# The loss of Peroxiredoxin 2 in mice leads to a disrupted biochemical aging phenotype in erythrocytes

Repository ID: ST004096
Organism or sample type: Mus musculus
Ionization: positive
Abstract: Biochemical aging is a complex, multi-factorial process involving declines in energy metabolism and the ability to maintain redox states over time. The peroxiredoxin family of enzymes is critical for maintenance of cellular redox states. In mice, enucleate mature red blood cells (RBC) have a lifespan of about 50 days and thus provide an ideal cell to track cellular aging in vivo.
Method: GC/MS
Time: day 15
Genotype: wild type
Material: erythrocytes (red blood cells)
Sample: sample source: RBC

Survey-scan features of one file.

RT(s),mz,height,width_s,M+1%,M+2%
520,210.4,9.7e4,3,-,-
521,72.2,1.1e5,4,-,-
521,283.2,7.8e4,3,-,-
521,205.6,6.8e4,2,-,-
521,76.1,7.2e4,2,-,-
521,227.0,6.4e4,3,-,-
521,129.2,6.2e4,1,-,-
522,211.1,2.4e5,3,-,-
522,212.1,6.3e4,1,-,-
522,206.4,1.2e5,1,-,-
522,59.0,7.1e4,2,-,-
523,131.3,6.3e4,3,-,-
523,209.1,1.2e5,2,21,-
523,221.1,6.3e4,1,-,-
525,71.8,8.2e4,2,-,-
525,355.2,7.1e4,1,-,-
525,72.3,1.1e5,2,-,-
526,281.4,7.2e4,2,-,-
526,267.2,6.0e4,2,-,-
526,146.8,2.3e5,1,-,-
527,206.5,1.6e5,1,-,-
527,192.3,6.2e4,2,-,-
527,191.0,1.1e5,2,-,-
527,100.2,8.1e4,1,-,-
528,102.2,1.1e5,1,-,-
528,141.3,8.6e4,2,-,-
528,131.0,8.4e4,1,-,-
528,76.4,7.6e4,2,-,-
528,348.3,7.6e4,1,-,-
528,162.2,6.8e4,2,-,-
528,114.9,7.8e4,2,-,-
529,148.1,1.7e5,2,-,-
529,84.1,1.2e5,2,-,-
529,133.1,1.1e5,2,-,-
529,158.0,6.6e4,2,-,-
529,72.2,2.3e5,2,-,-
529,74.1,2.2e5,1,-,-
529,149.1,2.1e5,1,-,-
529,245.4,1.7e5,1,-,-
529,156.0,1.6e5,1,-,-
529,218.3,1.4e5,1,-,-
529,56.1,1.2e5,1,-,-
529,204.1,9.4e4,1,-,-
529,76.0,8.1e4,2,-,-
529,59.1,7.5e4,1,-,-
529,131.1,7.3e4,2,-,-
529,145.1,6.0e4,2,-,-
529,320.4,6.0e4,1,-,-
530,100.0,8.0e4,2,-,-
530,281.2,1.3e5,1,-,-
530,355.0,9.7e4,1,15,-
530,146.1,9.5e4,3,-,-
531,299.2,7.0e4,1,-,-
531,257.2,1.7e5,1,-,-
531,241.3,6.4e4,2,-,-
532,96.1,8.1e4,3,-,-
532,205.9,6.8e4,3,-,-
532,188.1,1.3e5,2,-,-
532,193.2,7.6e4,2,-,-
532,149.1,6.9e4,4,-,-
532,188.3,1.2e5,2,-,-
533,216.2,6.0e4,1,-,-
533,76.0,6.1e4,3,-,-
534,145.3,8.0e4,1,-,-
534,74.1,1.0e5,2,-,-
534,355.2,1.7e5,1,25,-
534,95.7,6.5e4,1,-,-
535,221.2,1.1e5,2,-,-
535,148.2,1.1e5,2,-,-
535,72.2,9.2e4,3,-,-
536,193.1,6.9e4,2,-,-
537,78.1,6.3e4,1,-,-
537,131.2,6.1e4,1,-,-
537,281.1,1.3e5,1,-,-
537,146.4,6.7e4,2,-,-
538,149.2,8.6e4,1,-,-
538,96.0,6.7e4,1,-,-
540,205.7,6.3e4,2,-,-
540,205.2,6.0e4,2,-,-
541,133.0,8.6e4,2,-,-
542,206.5,8.7e4,2,-,-
543,76.3,7.5e4,3,-,-
544,208.1,1.8e5,6,-,-
544,117.0,1.1e5,1,-,-
544,131.1,8.6e4,2,-,-
544,96.1,6.9e4,3,-,-
545,133.2,9.1e4,1,-,-
545,69.1,6.9e4,5,-,-
545,466.2,6.9e4,1,-,-
545,72.3,2.3e5,1,-,-
545,299.1,1.5e5,1,-,-
545,209.1,1.1e5,2,-,-
545,450.3,8.3e4,2,-,-
545,59.1,6.8e4,2,-,-
545,283.2,6.7e4,1,-,-
546,146.1,6.9e4,3,-,-
548,281.2,1.1e5,2,-,-
549,206.5,1.4e5,2,-,-
550,72.3,1.4e5,2,-,-
550,116.1,9.1e4,1,-,-
550,132.3,6.5e4,1,-,-
551,96.0,7.2e4,4,-,-
552,76.1,7.7e4,3,-,-
553,205.9,5.9e4,3,-,-
553,206.6,1.5e5,2,-,-
555,76.1,6.0e4,1,-,-
556,72.5,7.5e4,1,-,-
557,103.9,1.1e5,1,-,-
558,105.1,2.3e5,1,-,-
558,133.0,2.2e5,2,-,-
558,65.1,2.1e5,1,-,-
558,79.2,1.9e5,1,-,-
558,219.3,1.9e5,1,11,-
558,119.1,1.7e5,1,-,-
558,133.4,1.6e5,2,-,-
558,96.0,1.2e5,2,-,-
558,134.2,1.1e5,1,-,-
558,69.2,8.4e4,2,-,-
558,120.1,8.2e4,1,-,-
558,106.2,7.1e4,1,-,-
558,57.1,2.4e5,1,11,-
558,77.1,2.3e5,2,-,-
558,55.2,1.8e5,2,-,-
558,71.1,1.7e5,1,-,-
558,70.1,1.1e5,2,-,-
558,117.1,1.1e5,2,-,-
558,56.2,1.0e5,1,-,-
558,89.2,1.0e5,2,-,-
558,103.3,8.3e4,1,-,-
558,115.0,7.2e4,2,-,-
559,190.7,7.1e4,2,-,-
560,96.0,6.8e4,2,-,-
561,261.2,2.6e5,1,26,4
561,145.2,2.4e5,1,-,-
561,275.5,1.9e5,1,-,-
561,291.1,1.8e5,1,-,-
561,189.2,1.7e5,1,-,-
561,206.2,1.4e5,2,-,-
561,105.0,1.1e5,1,-,-
561,130.0,9.1e4,1,-,-
561,141.2,9.0e4,1,-,-
561,177.1,8.3e4,1,-,-
561,175.0,8.1e4,1,-,-
561,118.8,6.5e4,2,-,-
561,165.1,2.7e5,1,-,-
561,128.1,1.8e5,1,-,-
561,131.1,1.5e5,1,-,-
561,205.2,1.5e5,1,-,-
561,203.3,1.5e5,1,-,-
561,91.0,1.4e5,1,-,-
561,55.1,1.4e5,1,-,-
561,161.1,1.2e5,2,16,-
561,115.1,1.1e5,1,-,-
561,129.1,1.0e5,1,-,-
561,191.2,9.9e4,2,-,-
561,132.6,9.7e4,1,-,-
561,146.2,9.7e4,1,-,-
561,71.4,9.7e4,2,-,-
561,158.9,9.2e4,1,19,-
561,274.4,8.9e4,1,-,-
561,209.2,8.8e4,2,-,-
561,179.2,8.0e4,2,-,-
561,166.1,7.8e4,1,-,-
561,116.1,7.7e4,1,-,-
561,193.1,7.5e4,2,-,-
561,135.0,7.0e4,1,-,-
561,119.3,6.4e4,2,-,-
561,79.1,6.4e4,1,-,-
561,143.2,6.2e4,2,-,-
561,157.1,6.1e4,1,-,-
561,117.1,6.0e4,1,-,-
561,121.1,5.9e4,1,-,-
561,188.7,1.4e5,1,-,-
561,220.0,1.1e5,1,-,-
561,149.1,9.2e4,1,-,-
561,275.0,8.5e4,1,-,-
561,56.1,7.8e4,2,-,-
561,190.3,6.4e4,1,-,-
562,72.0,1.4e5,1,-,-
562,68.9,9.7e4,2,-,-
562,105.4,6.1e4,1,-,-
562,206.6,8.1e4,2,-,-
563,148.2,8.4e4,2,-,-
564,96.0,8.1e4,4,-,-
564,190.9,6.9e4,1,-,-
564,319.3,6.2e4,1,-,-
565,127.7,6.6e4,1,-,-
565,155.3,1.4e5,1,-,-
565,74.0,1.0e5,2,-,-
565,203.2,1.0e5,2,-,-
565,96.3,7.9e4,2,-,-
565,59.1,6.3e4,2,-,-
565,131.1,6.0e4,1,-,-
565,133.1,1.1e5,2,-,-
565,128.1,1.1e5,2,-,-
565,102.0,1.0e5,2,-,-
565,218.3,8.3e4,2,-,-
565,145.9,6.2e4,1,-,-
565,57.3,6.1e4,1,-,-
565,100.1,6.0e4,2,-,-
566,71.6,7.3e4,2,-,-
566,281.1,1.2e5,2,-,-
567,206.7,1.9e5,3,-,-
568,129.1,8.9e4,1,-,-
568,216.8,7.3e4,2,-,-
568,149.1,7.0e4,4,-,-
568,146.3,6.9e4,2,-,-
568,128.2,8.9e4,2,-,-
568,55.2,7.8e4,2,-,-
568,205.7,6.0e4,2,-,-
568,218.3,5.9e4,1,-,-
568,217.3,9.0e4,2,-,-
568,74.0,7.0e4,1,-,-
569,69.3,6.5e4,2,-,-
570,221.2,6.0e4,2,-,-
570,299.2,9.7e4,2,-,-
572,206.2,1.1e5,1,-,-
573,191.1,1.4e5,3,-,-
573,304.3,1.4e5,2,-,-
573,214.3,1.4e5,2,-,-
573,209.1,1.0e5,6,-,-
573,115.3,7.7e4,2,-,-
574,218.2,2.6e5,1,17,17
574,145.5,2.4e5,1,-,-
574,345.3,2.1e5,1,-,-
574,208.1,2.0e5,1,-,-
574,201.2,1.9e5,2,-,-
574,225.3,1.8e5,2,-,-
574,215.4,1.7e5,2,-,-
574,189.1,1.7e5,1,-,-
574,100.1,1.7e5,1,-,-
574,230.2,1.4e5,2,-,-
574,316.1,1.3e5,1,-,-
574,206.1,9.7e4,1,-,-
574,346.3,8.9e4,1,-,-
574,117.1,8.5e4,2,-,-
574,85.0,8.4e4,1,-,-
574,144.5,8.1e4,1,-,-
574,255.1,7.8e4,2,-,-
574,305.3,7.8e4,1,27,-
574,133.2,2.8e5,2,-,-
574,226.6,2.6e5,2,-,-
574,301.2,2.4e5,1,-,-
574,59.1,2.3e5,1,-,-
574,217.2,2.3e5,1,-,-
574,129.1,2.2e5,1,-,-
574,113.1,2.1e5,1,-,-
574,200.3,2.0e5,1,-,-
574,114.1,2.0e5,1,-,-
574,344.3,1.9e5,1,-,-
574,130.1,1.7e5,2,-,-
574,132.3,1.7e5,2,-,-
574,112.1,1.5e5,1,-,-
574,212.2,1.5e5,1,-,-
574,260.3,1.4e5,1,-,-
574,71.3,1.4e5,1,-,-
574,190.1,1.4e5,1,-,-
574,77.1,1.2e5,6,-,-
574,172.1,1.2e5,1,-,-
574,213.2,1.2e5,2,-,-
574,329.1,1.2e5,1,-,-
574,302.2,1.1e5,1,-,-
574,114.9,9.9e4,1,-,-
574,154.2,9.8e4,2,-,-
574,140.1,9.5e4,2,12,22
574,101.0,9.4e4,1,-,-
574,58.1,9.0e4,1,-,-
574,225.0,8.5e4,2,-,-
574,187.2,7.5e4,2,-,-
574,221.1,7.3e4,1,-,-
574,116.1,7.0e4,3,-,-
574,315.2,6.7e4,2,-,-
574,199.5,6.6e4,1,-,-
574,55.2,6.4e4,2,-,-
574,134.1,6.3e4,2,-,-
574,86.0,6.1e4,1,-,-
574,153.4,1.2e5,1,-,-
574,131.9,8.9e4,1,-,-
574,215.1,7.3e4,2,-,-
574,54.2,6.3e4,2,-,-
574,419.1,6.1e4,2,-,-
575,96.0,1.0e5,2,-,-
576,146.6,1.3e5,4,-,-
576,206.5,1.2e5,2,-,-
576,133.0,8.1e4,6,-,-
578,74.1,6.6e4,2,-,-
578,59.2,6.1e4,2,-,-
579,206.6,1.2e5,2,-,-
579,76.6,7.7e4,3,-,-
580,72.5,1.6e5,2,-,-
580,209.0,7.9e4,2,-,-
583,286.1,1.2e5,2,-,-
583,265.5,8.4e4,2,-,-
583,135.2,6.0e4,2,-,-
583,99.1,2.7e5,1,-,-
583,111.1,2.3e5,2,-,-
583,53.2,2.0e5,2,-,-
583,109.1,1.9e5,2,-,-
583,60.2,1.7e5,1,-,-
583,79.0,1.7e5,1,-,-
583,114.3,1.7e5,2,-,-
583,93.0,1.4e5,1,-,-
583,215.3,1.3e5,1,13,-
583,82.1,1.3e5,2,-,-
583,199.2,1.1e5,1,-,-
583,241.0,1.0e5,1,-,-
583,188.2,1.0e5,1,-,-
583,86.2,9.1e4,2,-,-
583,213.2,8.8e4,1,26,-
583,140.2,8.1e4,1,-,-
583,110.1,7.8e4,1,-,-
583,265.0,7.7e4,2,-,-
583,125.2,7.4e4,2,-,-
583,160.1,7.1e4,1,-,-
583,177.2,6.8e4,1,-,-
583,287.3,6.5e4,1,29,-
583,123.0,6.5e4,1,-,-
583,158.2,6.3e4,2,-,-
583,90.2,6.0e4,2,-,-
583,155.2,6.0e4,1,-,-
583,268.4,2.6e5,1,-,-
583,85.1,2.6e5,1,-,-
583,89.0,2.5e5,1,-,-
583,127.2,2.2e5,2,-,-
583,96.1,1.9e5,2,-,-
583,286.4,1.6e5,1,-,-
583,88.1,1.4e5,1,-,-
583,257.2,1.3e5,2,-,-
583,112.1,1.2e5,2,-,-
583,157.1,1.2e5,1,-,-
583,142.1,1.2e5,1,-,-
583,126.2,9.6e4,1,-,-
583,156.2,8.5e4,2,-,-
583,106.1,7.6e4,1,-,-
583,172.3,7.5e4,1,-,-
583,173.2,7.5e4,1,-,-
583,121.1,7.3e4,2,-,-
583,107.0,7.3e4,1,-,-
583,91.0,7.3e4,2,-,-
583,100.3,7.0e4,3,-,-
584,206.5,1.7e5,3,-,-
584,190.6,6.2e4,2,-,-
584,211.1,1.8e5,1,-,-
584,101.2,1.1e5,2,-,-
584,285.2,8.0e4,1,-,-
584,209.1,7.9e4,2,-,-
584,445.4,7.8e4,1,27,-
584,370.2,7.2e4,1,-,-
584,241.1,6.7e4,1,-,-
584,314.2,6.5e4,1,-,-
585,315.2,1.4e5,2,19,-
585,341.1,1.4e5,1,38,-
585,387.2,1.1e5,1,34,-
585,148.2,1.1e5,2,-,-
585,191.1,9.2e4,1,-,-
585,355.9,9.2e4,1,-,-
585,298.3,7.6e4,1,-,-
585,218.3,7.0e4,1,-,-
585,217.1,6.4e4,2,-,-
585,283.2,6.3e4,2,-,-
585,328.2,6.3e4,1,-,-
585,225.1,6.3e4,2,-,-
585,256.2,6.2e4,1,-,-
585,103.1,1.5e5,1,-,-
585,149.1,1.1e5,3,-,-
585,193.1,6.8e4,3,-,-
586,206.2,8.3e4,2,-,-
588,217.1,6.2e4,1,-,-
588,146.1,6.6e4,1,-,-
588,100.0,6.3e4,1,-,-
589,221.2,1.0e5,1,-,-
589,148.9,8.4e4,3,-,-
590,177.0,7.2e4,2,22,-
590,331.2,2.7e5,2,31,15
590,330.7,1.1e5,1,-,-
590,158.4,9.1e4,2,-,-
590,315.1,8.1e4,1,-,-
590,195.2,6.9e4,2,-,-
590,269.1,1.2e5,1,-,-
590,154.0,1.1e5,2,-,-
590,149.3,8.0e4,2,-,-
590,76.1,7.3e4,2,-,-
590,127.5,6.0e4,2,-,-
590,131.1,1.9e5,1,-,-
590,126.0,1.3e5,2,-,-
590,246.3,1.2e5,2,-,-
590,145.1,1.1e5,1,-,-
590,347.2,9.5e4,2,26,-
590,100.2,8.8e4,1,-,-
590,228.3,8.2e4,1,-,-
590,130.1,7.1e4,2,-,-
590,227.1,6.9e4,1,-,-
590,192.2,6.7e4,3,-,-
591,74.0,2.6e5,2,-,-
591,133.0,1.6e5,1,-,-
591,72.2,1.6e5,2,-,-
591,128.1,1.2e5,2,-,-
591,59.1,1.1e5,1,-,-
591,139.1,1.0e5,1,-,-
591,203.0,9.7e4,2,-,-
